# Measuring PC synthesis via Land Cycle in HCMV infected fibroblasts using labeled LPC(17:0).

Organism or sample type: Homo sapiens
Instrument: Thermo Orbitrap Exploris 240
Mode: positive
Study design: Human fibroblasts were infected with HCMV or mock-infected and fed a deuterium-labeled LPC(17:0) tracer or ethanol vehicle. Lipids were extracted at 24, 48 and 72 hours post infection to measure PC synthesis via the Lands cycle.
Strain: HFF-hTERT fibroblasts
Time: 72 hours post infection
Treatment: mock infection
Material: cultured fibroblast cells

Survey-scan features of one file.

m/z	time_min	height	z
760.4620	26.63	4.9e4	-
572.4365	26.65	1.9e5	-
528.4104	26.65	1.5e5	1
642.3421	26.65	1.2e5	1
550.3525	26.65	6.9e4	1
414.2637	26.65	6.1e4	-
420.2187	26.65	5.3e4	-
595.3713	26.65	5.3e4	2
526.3161	26.66	2.0e5	-
630.4782	26.66	1.6e5	-
484.3842	26.66	1.1e5	1
718.5304	26.66	7.0e4	1
396.3319	26.66	6.5e4	-
399.2506	26.67	1.4e5	-
707.3546	26.67	6.9e4	-
703.4027	26.67	6.2e4	-
678.4779	26.67	5.5e4	1
590.4259	26.67	5.0e4	-
573.3582	26.67	4.5e4	2
610.4097	26.67	4.4e4	-
688.5196	26.67	4.4e4	-
634.4521	26.67	4.3e4	-
586.4522	26.69	1.8e5	1
542.4261	26.69	1.7e5	1
440.3581	26.69	9.7e4	1
385.1784	26.69	5.8e4	-
330.3365	26.69	5.4e4	-
574.3160	26.70	8.8e4	-
556.4415	26.70	8.6e4	-
644.4938	26.70	8.3e4	1
258.2700	26.72	8.6e4	-
834.2372	26.72	8.3e4	-
762.4567	26.72	7.1e4	-
767.4118	26.72	6.4e4	1
702.3993	26.73	1.3e5	-
425.2145	26.73	1.0e5	1
335.2791	26.73	5.3e4	-
615.4866	26.73	4.9e4	-
498.3999	26.74	1.4e5	1
403.2326	26.74	1.2e5	1
454.3738	26.74	1.1e5	1
600.4678	26.74	8.3e4	-
908.5504	26.74	7.7e4	1
512.4155	26.74	7.6e4	1
228.2321	26.74	7.2e4	-
996.6026	26.74	5.0e4	-
437.2726	26.76	9.5e4	-
702.5355	26.76	8.0e4	-
464.2642	26.76	7.5e4	-
864.5242	26.76	6.3e4	1
468.3893	26.76	5.9e4	-
952.5767	26.76	4.9e4	1
614.4833	26.77	1.3e5	-
519.2608	26.77	9.1e4	1
504.3530	26.77	7.3e4	-
410.3476	26.77	6.9e4	-
490.3162	26.77	5.8e4	-
576.4170	26.77	5.3e4	-
497.2790	26.78	1.4e5	1
492.3235	26.78	1.0e5	-
658.5095	26.78	8.5e4	-
371.1011	26.78	7.9e4	1
355.0698	26.78	7.1e4	-
419.2345	26.78	6.1e4	-
671.5313	26.78	5.6e4	-
500.3944	26.80	2.4e5	1
475.2970	26.80	2.0e5	1
363.1719	26.80	7.5e4	-
349.2947	26.80	7.4e4	-
776.4723	26.80	6.3e4	-
820.4984	26.80	5.8e4	1
538.3160	26.80	5.4e4	-
358.3679	26.81	1.6e5	1
570.4572	26.83	1.7e5	1
251.0467	26.83	1.3e5	-
672.5250	26.83	7.1e4	-
420.3319	26.83	5.0e4	-
210.1206	26.83	4.5e4	-
526.4311	26.84	1.6e5	1
422.2173	26.84	7.0e4	-
430.3891	26.84	6.2e4	-
716.5512	26.84	4.8e4	-
496.4206	26.85	1.2e5	-
628.4991	26.85	8.4e4	-
520.3631	26.85	7.7e4	-
424.3633	26.85	5.1e4	-
254.2478	26.85	4.7e4	-
584.4730	26.87	1.2e5	1
482.4050	26.88	1.4e5	1
438.3789	26.88	1.3e5	1
396.3472	26.89	6.2e4	-
622.5149	26.91	1.3e5	1
626.2328	26.91	5.1e4	-
394.3527	26.91	4.5e4	-
598.4886	26.91	4.4e4	-
540.4468	26.92	1.1e5	1
408.3683	26.92	4.8e4	-
395.2258	26.93	1.1e5	-
279.2487	26.93	1.0e5	-
331.2842	26.93	5.6e4	-
730.5666	26.93	4.4e4	-
372.3472	26.95	7.0e4	-
659.4811	26.95	4.9e4	-
511.5195	26.96	1.4e5	1
452.3945	26.96	9.5e4	1
497.4240	26.96	4.5e4	-
313.2736	26.98	1.4e5	-
399.3662	26.98	1.2e5	-
628.1942	26.98	5.4e4	-
637.4679	26.98	5.4e4	2
467.2210	26.98	4.9e4	-
460.3057	26.98	4.4e4	-
209.1171	26.99	2.5e5	-
353.2661	26.99	2.0e5	1
420.3448	26.99	1.1e5	1
615.9561	26.99	5.7e4	-
440.3021	26.99	4.6e4	-
445.1198	26.99	4.4e4	-
270.2790	27.00	7.3e4	-
382.1706	27.00	4.7e4	-
257.2608	27.02	6.9e4	-
282.2215	27.02	4.5e4	-
283.2630	27.03	5.3e4	-
539.5508	27.04	1.1e5	-
398.3628	27.06	4.4e5	-
286.3014	27.06	1.4e5	-
380.3522	27.06	1.3e5	1
377.2152	27.06	9.8e4	-
568.3630	27.06	9.8e4	-
429.0887	27.06	4.6e4	-
282.2790	27.10	1.1e5	-
442.2280	27.10	1.1e5	-
469.2195	27.11	6.1e4	-
397.2916	27.13	5.1e4	-
702.2129	27.14	1.2e5	1
429.1454	27.14	4.5e4	-
427.2842	27.15	5.7e4	-
492.4258	27.17	6.3e4	-
209.1171	27.18	2.7e5	-
286.3014	27.18	2.5e5	-
483.3467	27.18	1.6e5	1
567.5820	27.18	1.1e5	-
427.1726	27.21	8.0e4	-
437.3236	27.21	5.3e4	-
489.4152	27.21	4.8e4	-
670.5977	27.21	4.8e4	-
381.2975	27.22	3.5e5	-
341.3049	27.22	2.5e5	1
359.3155	27.22	1.5e5	1
419.2427	27.22	8.1e4	1
431.1693	27.22	4.8e4	-
407.2939	27.22	4.7e4	-
377.1958	27.22	4.6e4	-
376.2118	27.24	4.0e5	-
591.4593	27.24	4.4e4	-
497.3815	27.25	6.3e4	-
700.2517	27.25	5.9e4	1
568.5854	27.25	5.0e4	-
404.2068	27.26	1.3e5	-
382.3009	27.26	1.1e5	-
642.5664	27.26	9.6e4	-
363.2529	27.26	6.0e4	-
310.3103	27.31	6.8e4	-
776.2314	27.33	9.7e4	1
336.3260	27.36	5.5e4	-
209.1172	27.37	2.9e5	-
397.3312	27.41	1.1e5	-
425.1742	27.43	6.6e4	-
429.2401	27.44	2.2e5	1
372.3189	27.44	6.2e4	-
436.2693	27.46	3.1e5	-
804.5456	27.46	1.6e5	1
558.4726	27.46	1.4e5	1
425.3624	27.46	7.3e4	-
474.3787	27.46	5.6e4	-
615.5384	27.46	4.9e4	-
465.3550	27.47	5.8e4	-
762.2167	27.47	4.8e4	-
371.3155	27.48	2.5e5	-
490.3890	27.48	2.4e5	1
435.3217	27.48	1.7e5	1
381.1672	27.48	1.7e5	-
261.1484	27.48	7.8e4	-
535.3969	27.48	7.1e4	-
402.2083	27.48	4.6e4	-
394.2224	27.50	4.0e5	-
441.2247	27.50	3.6e5	-
803.5422	27.50	3.4e5	-
464.3734	27.50	2.4e5	1
472.4359	27.50	9.6e4	-
798.5868	27.50	9.0e4	1
393.2974	27.50	4.8e4	-
790.5582	27.50	4.4e4	-
490.2280	27.51	7.5e4	-
312.3260	27.52	2.5e5	1
531.4449	27.52	5.0e4	-
409.1621	27.54	5.5e4	-
934.6389	27.55	1.1e5	1
850.2500	27.55	8.3e4	1
563.4279	27.55	5.2e4	-
